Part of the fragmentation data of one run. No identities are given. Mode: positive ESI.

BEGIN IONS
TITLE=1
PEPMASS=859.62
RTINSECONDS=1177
158.96 73
226.95 130
265.96 54
315.16 121
362.92 55
374.37 55
385.91 57
419.25 53
441.29 999
442.24 59
442.30 274
443.30 140
447.89 53
498.89 57
498.95 58
856.89 65
857.67 60
859.64 101
END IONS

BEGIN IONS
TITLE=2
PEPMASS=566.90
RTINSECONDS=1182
86.68 82
107.97 79
158.96 163
204.15 83
226.95 999
227.95 139
294.94 191
307.72 96
362.92 799
363.93 95
430.91 608
431.91 133
483.30 85
498.38 90
498.90 121
501.33 92
525.40 102
565.13 86
END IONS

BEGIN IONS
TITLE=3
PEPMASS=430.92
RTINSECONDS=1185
65.01 35
69.92 35
76.70 40
78.63 37
158.96 241
183.14 35
184.89 38
208.38 33
226.95 999
227.95 54
294.94 34
317.18 33
349.20 34
362.93 67
428.31 48
429.32 111
431.25 53
431.31 44
END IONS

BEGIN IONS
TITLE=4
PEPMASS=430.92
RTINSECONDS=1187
69.59 78
81.13 77
84.82 84
154.94 68
156.96 74
158.96 250
217.11 70
223.49 67
226.90 92
226.95 999
227.25 74
227.95 84
294.94 64
362.92 77
371.16 74
391.63 67
428.33 89
429.32 71
END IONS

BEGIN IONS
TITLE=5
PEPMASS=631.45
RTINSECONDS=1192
88.64 127
158.96 477
190.42 140
226.95 999
293.18 129
294.93 194
334.25 129
362.92 487
373.09 127
384.44 159
430.91 377
441.29 129
498.91 232
521.85 143
560.07 145
566.89 154
631.44 310
631.52 205
END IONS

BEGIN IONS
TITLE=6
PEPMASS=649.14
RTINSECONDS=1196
215.85 53
226.95 94
243.94 55
297.67 66
306.90 47
361.16 57
379.91 47
430.89 50
472.90 46
502.78 53
509.39 103
510.39 109
630.59 63
631.57 79
647.43 162
647.49 103
647.56 123
649.12 999
END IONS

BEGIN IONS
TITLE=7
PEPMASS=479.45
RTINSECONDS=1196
108.34 85
125.11 144
141.65 85
225.15 124
303.80 87
321.32 268
421.36 103
422.36 195
423.36 85
441.30 227
445.79 110
461.42 410
462.43 197
463.43 85
476.31 85
477.43 115
479.44 999
479.49 142
END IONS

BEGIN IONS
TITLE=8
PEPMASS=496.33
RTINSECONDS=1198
158.96 236
162.56 77
226.95 999
290.92 64
291.16 72
294.94 106
300.96 75
337.28 64
344.12 74
357.13 67
358.14 119
362.93 427
367.95 78
421.38 68
430.91 253
455.23 82
493.41 71
496.33 217
END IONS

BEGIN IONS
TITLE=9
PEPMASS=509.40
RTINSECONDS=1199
112.79 81
158.96 136
163.14 81
193.20 85
202.90 83
226.95 85
242.93 102
245.23 85
306.89 115
426.80 90
430.91 95
441.30 123
442.30 123
466.22 83
474.81 86
507.45 85
509.34 88
509.40 999
END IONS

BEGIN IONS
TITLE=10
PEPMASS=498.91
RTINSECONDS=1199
61.01 85
77.25 85
91.64 80
158.96 419
186.92 92
226.95 999
227.96 114
228.96 98
230.67 82
294.94 85
362.92 335
386.85 85
430.92 151
452.07 96
496.34 153
496.82 151
497.24 92
497.32 131
END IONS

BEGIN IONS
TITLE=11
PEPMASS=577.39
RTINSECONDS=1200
158.95 80
226.95 123
242.93 101
303.13 73
306.89 150
323.24 73
372.16 85
374.88 95
439.13 71
442.31 141
469.05 71
509.28 74
509.40 999
510.40 474
511.41 130
574.41 98
577.38 256
577.48 114
END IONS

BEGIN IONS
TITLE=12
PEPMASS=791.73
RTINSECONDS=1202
128.92 55
130.15 48
144.64 47
226.95 223
265.96 82
294.94 49
305.97 48
362.94 82
363.92 51
366.92 65
495.31 109
566.90 64
590.52 53
615.23 47
788.61 50
789.52 173
789.59 49
791.73 999
END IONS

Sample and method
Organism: Peltigera hymenina (lichen)
Instrument: maXis
Method: UHPLC C18, Maxis Q-TOF, positive ESI
Extract: 50:50 acetonitrile/water
Material: lichen surface scrape
Dataset: Peltigera sp Lichen Average Surface Scrape
